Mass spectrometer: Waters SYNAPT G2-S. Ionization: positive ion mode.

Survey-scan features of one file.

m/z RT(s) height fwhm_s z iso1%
229.069 478 2.5e2 52 - -
401.142 478 2.0e2 36 - -
285.204 483 1.3e3 20 - -
102.955 483 5.4e2 89 - -
182.962 483 3.7e2 92 - -
337.235 486 1.7e3 28 - -
307.189 486 1.5e3 16 - -
237.146 486 8.2e2 20 - -
105.034 486 8.1e2 20 - -
229.140 486 7.9e2 56 - -
177.113 486 2.1e2 51 - -
140.963 486 1.7e2 20 - -
186.186 490 5.2e2 12 - -
351.214 490 4.4e2 23 - -
157.085 490 3.2e2 59 - -
375.213 495 1.3e3 16 - -
385.179 495 8.4e2 31 - -
194.118 495 7.6e2 99 - -
134.068 495 3.7e2 28 - -
167.987 495 3.4e2 107 - -
104.954 495 2.6e2 43 - -
125.973 495 2.4e2 64 - -
251.199 495 1.7e2 28 - -
165.991 498 6.8e2 100 - -
249.183 498 4.8e2 41 - -
430.244 498 1.7e2 28 - -
436.346 503 7.4e2 36 - -
143.982 503 5.3e2 76 - -
301.142 503 4.5e2 28 - -
271.188 503 2.6e2 21 - -
325.197 503 2.6e2 20 - -
128.958 503 2.2e2 61 - -
261.116 503 1.7e2 36 - -
321.203 506 5.1e2 21 - -
145.955 506 4.3e2 56 - -
245.881 506 3.2e2 92 - -
195.088 506 1.9e2 44 - -
235.169 511 1.1e3 23 - -
184.889 511 8.2e2 51 - -
332.095 511 2.1e2 28 - -
